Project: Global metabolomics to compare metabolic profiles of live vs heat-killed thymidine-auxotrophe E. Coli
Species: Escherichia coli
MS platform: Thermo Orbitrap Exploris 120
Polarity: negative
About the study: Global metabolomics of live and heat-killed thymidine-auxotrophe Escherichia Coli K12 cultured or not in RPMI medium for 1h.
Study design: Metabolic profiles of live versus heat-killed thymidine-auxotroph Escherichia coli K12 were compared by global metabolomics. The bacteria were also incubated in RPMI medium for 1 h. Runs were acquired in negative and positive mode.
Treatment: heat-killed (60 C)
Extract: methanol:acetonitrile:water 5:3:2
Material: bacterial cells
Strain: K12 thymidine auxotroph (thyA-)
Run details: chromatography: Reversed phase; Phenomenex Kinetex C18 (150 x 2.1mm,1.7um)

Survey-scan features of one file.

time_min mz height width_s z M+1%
1.95 411.234 1.2e5 2 - -
1.95 113.061 1.0e5 11 - -
1.95 159.066 9.2e4 5 - -
1.95 681.335 8.0e4 1 - -
1.95 317.037 7.5e4 7 - -
1.95 429.245 7.4e4 3 - -
1.95 319.195 7.4e4 2 - -
1.95 579.088 7.1e4 4 - -
1.95 703.512 7.1e4 4 - -
1.95 223.128 6.4e4 2 - -
1.95 126.965 6.7e5 8 - -
1.95 375.276 1.7e5 8 - -
1.95 431.177 9.9e4 5 - -
1.95 522.284 9.9e4 2 - -
1.95 299.187 9.3e4 5 - -
1.95 611.384 8.9e4 4 - -
1.95 93.824 8.7e4 3 - -
1.95 521.397 7.6e4 2 - -
1.96 429.213 2.3e5 7 - -
1.96 169.834 2.2e5 2 - -
1.96 321.174 2.2e5 2 - -
1.96 153.869 1.8e5 8 - -
1.96 357.086 8.4e4 10 - -
1.96 690.498 7.9e4 3 - -
1.96 329.153 5.6e5 2 - -
1.96 236.105 4.7e5 2 - -
1.96 877.371 4.0e5 2 1 45
1.96 343.213 3.6e5 2 - -
1.96 221.155 3.1e5 2 - -
1.96 165.056 2.6e5 2 - -
1.96 323.169 2.6e5 2 - -
1.96 97.328 1.5e5 2 - -
1.96 239.095 1.5e5 9 - -
1.96 331.150 1.5e5 2 - -
1.96 142.020 1.2e5 4 - -
1.96 343.071 1.0e5 6 - -
1.96 433.263 9.9e4 4 - -
1.96 189.861 9.9e4 6 - -
1.96 455.277 9.5e4 4 - -
1.96 270.207 3.9e5 2 - -
1.96 217.854 2.0e5 4 - -
1.96 396.146 1.5e5 1 - -
1.96 152.035 1.2e5 2 - -
1.96 220.147 9.8e4 1 - -
1.96 516.956 7.5e4 5 - -
1.97 216.854 7.4e5 7 - -
1.97 279.164 6.3e5 2 - -
1.97 719.442 4.2e5 2 1 41
1.97 379.156 4.0e5 2 - -
1.97 645.327 3.5e5 1 - -
1.97 623.345 2.8e5 1 - -
1.97 695.350 2.4e5 2 - -
1.97 451.086 2.4e5 2 - -
1.97 183.012 2.1e5 2 - -
1.97 412.173 2.0e5 2 - -
1.97 98.025 1.1e5 24 - -
1.97 287.186 9.2e4 5 - -
1.97 213.186 8.4e4 5 - -
1.97 305.216 6.3e5 2 1 17
1.97 595.198 4.8e5 2 - -
1.97 284.223 2.1e5 1 - -
1.97 269.176 1.3e5 5 - -
1.97 118.016 1.2e5 5 - -
1.97 807.449 1.2e5 2 - -
1.97 396.215 1.0e5 2 - -
1.97 373.242 9.6e4 8 - -
1.97 145.965 7.7e4 2 - -
1.97 406.271 7.6e4 5 - -
1.97 228.991 7.5e4 5 - -
1.97 222.128 7.1e4 1 - -
1.97 678.553 6.5e4 2 - -
1.97 403.197 6.1e4 2 - -
1.98 401.302 6.4e5 2 1 28
1.98 387.286 2.5e5 1 - -
1.98 93.001 1.8e5 11 - -
1.98 553.232 1.7e5 2 - -
1.98 597.305 1.3e5 1 - -
1.98 160.936 1.2e5 9 - -
1.98 427.086 1.1e5 2 - -
1.98 417.090 1.0e5 5 - -
1.98 358.127 1.0e5 5 - -
1.98 372.139 8.8e4 6 - -
1.98 740.636 8.3e4 3 - -
1.98 285.171 7.6e4 2 - -
1.98 603.179 6.6e4 3 - -
1.98 963.407 1.8e5 1 - -
1.98 342.173 1.2e5 2 - -
1.99 346.239 5.7e5 2 1 33
1.99 327.218 1.4e5 4 - -
1.99 507.273 1.4e5 1 - -
1.99 263.083 9.9e4 1 - -
1.99 229.181 5.7e5 3 1 18
1.99 393.172 3.5e5 2 - -
1.99 403.176 1.9e5 3 - -
1.99 269.212 1.4e5 2 - -
1.99 521.152 1.4e5 2 - -
1.99 187.098 1.2e5 4 - -
1.99 465.102 1.2e5 2 - -
2.00 425.110 5.3e5 2 - -
2.00 809.465 3.6e5 1 - -
2.00 541.232 2.4e5 3 - -
2.00 332.174 2.1e5 2 - -
2.00 577.276 1.8e5 1 - -
2.00 422.727 1.8e5 1 - -
2.00 845.459 1.6e5 2 - -
2.00 673.358 1.4e5 1 - -
2.00 637.360 1.3e5 2 - -
2.00 81.296 1.1e5 2 - -
2.00 221.067 9.5e4 3 - -
2.00 312.121 9.3e4 2 - -
2.00 733.457 5.0e5 2 1 47
2.00 835.480 4.8e5 2 1 46
2.00 383.143 4.7e5 2 1 21
2.00 709.366 3.0e5 2 1 48
2.00 375.306 2.6e5 5 - -
2.00 712.361 2.4e5 1 - -
2.00 821.465 2.1e5 1 - -
2.00 651.376 1.9e5 1 - -
2.00 253.217 1.4e5 12 - -
2.00 114.936 1.3e5 7 - -
2.00 234.820 1.2e5 4 - -
2.00 721.603 9.8e4 2 - -
2.01 871.474 6.8e5 2 1 56
2.01 567.247 4.5e5 3 1 33
2.01 323.190 3.0e5 1 - -
2.01 417.192 2.6e5 6 - -
2.01 112.015 2.4e5 2 - -
2.01 535.403 1.6e5 2 - -
2.01 215.051 1.5e5 1 - -
2.01 125.899 1.4e5 4 - -
2.01 337.185 1.4e5 2 - -
2.01 146.035 1.3e5 7 - -
2.01 591.292 1.2e5 3 - -
2.01 407.061 1.1e5 4 - -
2.01 418.344 9.9e4 3 - -
2.01 191.108 9.1e4 2 - -
2.01 441.253 4.9e5 1 - -
2.01 271.192 3.4e5 2 - -
2.01 375.309 2.9e5 5 - -
2.01 97.328 2.5e5 3 - -
2.01 449.312 1.9e5 2 - -
2.01 690.498 1.6e5 3 - -
2.01 464.278 1.4e5 4 - -
2.01 390.329 1.2e5 3 - -
2.01 97.579 7.9e4 2 - -
2.01 417.172 7.0e4 4 - -
2.01 689.582 6.6e4 2 - -
2.01 473.403 4.6e5 3 1 23
2.01 485.279 4.6e5 3 - -
2.01 284.268 2.0e5 9 - -
2.01 299.187 1.9e5 1 - -
2.01 344.175 1.8e5 2 - -
2.01 407.187 1.7e5 3 - -
2.01 529.305 1.5e5 2 - -
2.01 147.959 1.5e5 7 - -
2.01 202.076 1.1e5 2 - -
2.01 269.176 9.4e4 2 - -
2.02 185.155 1.6e5 4 - -
2.02 93.824 1.3e5 4 - -
2.02 349.091 2.9e5 10 - -
2.02 371.226 1.5e5 3 - -
2.02 406.307 1.2e5 3 - -
2.02 503.108 1.2e5 8 - -
2.03 237.150 2.2e5 5 - -
2.03 715.511 1.8e5 4 - -
2.03 378.301 1.5e5 3 - -
2.03 545.264 1.4e5 3 - -
2.03 281.249 1.2e5 10 - -
2.03 439.183 9.2e4 2 - -
2.03 397.159 5.0e5 3 - -
2.03 83.025 4.7e5 1 - -
2.03 747.473 3.4e5 3 1 54
2.03 885.490 3.0e5 1 - -
2.03 305.176 2.7e5 4 - -
2.03 65.014 2.3e5 4 - -
2.03 229.145 1.9e5 4 - -
2.03 738.629 1.7e5 6 - -
2.03 345.283 1.7e5 3 - -
2.04 497.129 7.0e5 3 - -
2.04 725.373 4.0e5 2 - -
2.04 121.016 2.3e5 44 - -
2.04 736.622 2.2e5 1 - -
2.04 241.217 2.0e5 9 - -
2.04 399.156 1.7e5 2 - -
2.04 347.094 6.5e5 12 - -
2.04 635.328 5.3e5 2 2 120
2.04 822.414 4.5e5 1 2 81
2.04 529.281 3.7e5 2 - -
2.04 367.085 3.5e5 2 - -
2.04 287.223 2.9e5 2 - -
2.04 265.108 2.9e5 2 - -
2.04 118.927 2.8e5 7 - -
2.04 224.028 2.1e5 1 - -
2.04 111.548 2.1e5 2 - -
2.04 355.107 2.1e5 8 - -
2.05 499.126 4.8e5 3 - -
2.05 357.247 4.2e5 5 - -
2.05 405.268 4.2e5 11 - -
2.05 377.273 4.1e5 2 - -
2.05 733.326 3.9e5 2 - -
2.05 757.417 3.9e5 1 - -
2.05 419.283 3.7e5 6 - -
2.05 359.263 2.4e5 7 - -
2.05 486.094 2.3e5 4 - -
2.05 162.842 2.3e5 2 - -
2.05 283.191 2.3e5 4 - -
2.05 105.286 2.0e5 3 - -
2.05 448.239 1.9e5 3 - -
2.05 389.254 1.8e5 2 - -
2.05 835.422 6.7e5 1 2 92
2.05 305.067 5.8e5 4 - -
2.05 353.216 5.3e5 2 - -
2.05 429.244 5.0e5 3 - -
2.05 343.041 4.7e5 4 - -
2.05 489.147 3.9e5 2 - -
2.05 194.906 3.5e5 3 - -
2.05 447.245 2.6e5 4 - -
2.05 498.130 2.2e5 3 - -
2.05 503.163 2.1e5 7 - -
2.05 147.019 2.0e5 8 - -
2.05 367.269 1.6e5 3 - -
2.05 503.209 5.1e5 4 - -
2.05 395.239 4.8e5 3 - -
2.05 285.083 3.8e5 3 - -
2.05 392.292 2.2e5 3 - -
2.05 373.135 1.9e5 9 - -
2.05 557.095 1.8e5 4 - -
2.06 873.489 6.5e5 2 - -
2.06 899.506 6.0e5 2 1 50
2.06 321.211 5.3e5 1 - -
2.06 351.221 2.9e5 1 - -
2.06 443.225 2.8e5 4 - -
2.06 305.192 2.3e5 3 - -
2.06 481.115 5.8e5 5 - -
2.06 425.258 5.8e5 1 - -
2.06 114.934 4.9e5 4 - -
2.06 415.211 4.7e5 3 - -
2.06 375.277 4.2e5 2 - -
2.06 403.252 3.9e5 14 - -
2.06 371.084 3.3e5 1 - -
2.06 377.086 3.3e5 4 - -
2.06 715.512 3.1e5 1 - -
2.06 526.203 2.6e5 8 - -
2.06 93.824 2.0e5 1 - -
2.06 112.999 1.9e5 3 - -
2.06 425.213 1.9e5 4 - -
2.06 101.024 1.9e5 2 - -
2.07 127.001 3.6e5 6 - -
2.07 456.759 3.4e5 2 - -
2.07 393.223 2.0e5 8 - -
2.07 443.751 1.8e5 1 - -
2.07 97.328 4.9e5 4 - -
2.07 94.925 4.8e5 4 - -
2.07 468.235 3.2e5 5 - -
2.07 480.119 2.6e5 3 - -
2.07 384.175 2.5e5 8 - -
2.07 313.114 2.3e5 2 - -
2.07 341.091 2.3e5 6 - -
2.07 378.301 2.1e5 13 - -
2.07 387.182 2.1e5 2 - -
2.07 219.088 1.7e5 9 - -
2.07 417.090 1.7e5 4 - -
2.08 482.206 5.4e5 2 - -
2.08 913.521 3.3e5 2 - -
2.08 484.203 2.8e5 2 - -
2.08 121.030 2.6e5 3 - -
2.08 649.845 2.2e5 2 - -
2.08 351.210 2.2e5 3 - -
2.08 93.824 1.9e5 2 - -
2.08 407.256 1.8e5 2 - -
2.08 524.219 1.6e5 1 - -
2.08 174.887 1.5e5 2 - -
2.08 385.166 5.2e5 2 - -
2.08 389.287 3.4e5 6 - -
2.08 371.244 3.2e5 1 - -
2.08 901.518 3.1e5 4 - -
2.08 443.226 2.7e5 1 - -
2.08 359.120 2.1e5 5 - -
2.08 513.238 2.0e5 6 - -
2.08 662.477 1.7e5 5 - -
2.08 723.611 1.6e5 2 - -
2.08 299.045 1.5e5 3 - -
2.09 714.508 6.2e5 6 - -
2.09 256.236 4.4e5 32 - -
2.09 299.223 3.2e5 2 - -
2.09 169.123 3.1e5 4 - -
2.09 372.139 2.4e5 5 - -
2.09 397.236 2.0e5 6 - -
2.09 643.845 1.9e5 2 - -
2.09 407.060 1.6e5 2 - -
2.09 551.363 1.3e5 2 - -
2.09 93.001 1.1e5 2 - -
2.09 391.270 1.0e5 2 - -
2.09 467.232 7.4e5 13 - -
2.09 413.166 3.7e5 9 - -
2.09 437.249 3.7e5 1 - -
2.09 207.139 2.9e5 2 - -
2.09 690.499 2.4e5 3 - -
2.09 421.263 2.0e5 2 - -
2.10 589.336 5.9e5 4 - -
2.10 412.170 4.8e5 8 - -
2.10 227.202 4.5e5 3 - -
2.10 430.183 3.6e5 2 - -
2.10 134.897 3.6e5 2 - -
2.10 736.621 2.9e5 2 - -
2.10 299.081 2.8e5 5 - -
2.10 689.584 2.5e5 5 - -
2.10 710.425 2.3e5 3 - -
2.10 340.203 1.6e5 2 - -
2.10 619.494 1.6e5 2 - -
2.10 390.292 1.4e5 5 - -
2.10 779.517 1.4e5 4 - -
2.10 832.520 5.3e5 1 - -
2.10 524.172 4.7e5 2 - -
2.10 241.181 4.7e5 5 - -
2.10 468.273 3.3e5 2 - -
2.10 565.396 2.5e5 1 - -
2.10 341.167 1.3e5 2 - -
2.10 375.257 3.7e5 14 - -
2.10 409.262 3.1e5 9 - -
2.10 523.295 2.3e5 4 - -
2.11 253.217 6.8e5 4 - -
2.11 389.345 1.5e5 3 - -
2.11 450.279 5.4e5 4 - -
2.11 585.492 3.6e5 1 - -
2.11 532.266 3.4e5 3 - -
2.11 449.174 1.8e5 3 - -
2.11 243.160 1.4e5 2 - -
2.11 347.226 1.3e5 3 - -
2.12 435.278 1.9e5 4 - -
2.12 443.252 1.7e5 2 - -
2.12 389.287 6.4e5 6 - -
2.12 436.241 6.2e5 2 2 50
2.12 375.309 5.1e5 11 - -
2.12 459.202 3.3e5 4 - -
2.12 510.218 3.1e5 6 - -
2.12 134.865 3.0e5 26 - -
2.12 873.490 2.4e5 3 - -
2.12 89.024 1.5e5 2 - -
2.12 519.405 1.4e5 2 - -
2.12 515.282 1.3e5 2 - -
2.13 551.191 4.5e5 5 - -
2.13 923.514 4.0e5 4 - -
2.13 257.212 3.1e5 4 - -
2.13 330.292 2.1e5 15 - -
2.13 367.245 1.6e5 4 - -
2.13 369.268 1.4e5 4 - -
2.13 253.181 1.4e5 2 - -
2.13 87.009 1.1e5 2 - -
2.13 494.289 6.6e5 2 - -
2.13 509.225 2.5e5 6 - -
2.14 453.286 1.4e5 1 - -
2.14 115.040 1.2e5 4 - -
2.14 161.914 9.4e4 1 - -
2.14 112.566 3.3e5 3 - -
2.14 924.517 1.7e5 3 - -
2.14 479.323 1.4e5 1 - -
2.14 100.171 1.3e5 2 - -
2.14 153.869 1.1e5 2 - -
2.14 324.151 3.1e5 1 - -
2.14 444.198 2.4e5 6 - -
2.14 390.295 1.6e5 3 - -
2.14 299.045 1.3e5 4 - -
2.14 513.258 1.2e5 3 - -
2.14 397.236 1.1e5 2 - -
2.15 834.445 4.2e5 4 1 54
2.15 187.098 1.7e5 3 - -
2.15 129.056 1.5e5 3 - -
2.15 409.271 1.3e5 5 - -
2.15 118.016 1.2e5 2 - -
2.15 339.236 3.9e5 8 - -
2.15 860.539 3.5e5 4 - -
2.15 452.294 3.1e5 13 - -
2.15 406.307 1.9e5 5 - -
2.15 373.279 1.4e5 1 - -
2.15 76.300 1.1e5 4 - -
2.16 417.268 5.1e5 8 - -
2.16 404.292 4.8e5 9 - -
2.16 375.278 4.7e5 5 - -
2.16 253.145 2.9e5 1 - -
2.16 766.523 2.7e5 2 - -
2.16 311.223 2.5e5 3 - -
2.16 112.566 2.1e5 2 - -
2.16 269.212 5.8e5 3 - -
2.16 521.387 5.4e5 9 - -
2.16 137.892 5.3e5 13 - -
2.16 83.050 3.7e5 1 - -
2.16 731.568 3.3e5 1 - -
2.16 127.040 2.7e5 2 - -
2.16 488.895 2.7e5 1 - -
2.16 432.868 2.2e5 2 - -
2.16 241.217 2.2e5 8 - -
2.16 467.276 2.0e5 4 - -
2.16 101.024 1.9e5 2 - -
2.16 475.382 1.5e5 4 - -
2.17 428.874 6.8e5 1 - -
2.17 430.871 6.7e5 2 - -
2.17 225.150 4.0e5 3 - -
2.17 426.876 3.2e5 3 - -
2.17 464.851 2.9e5 3 - -
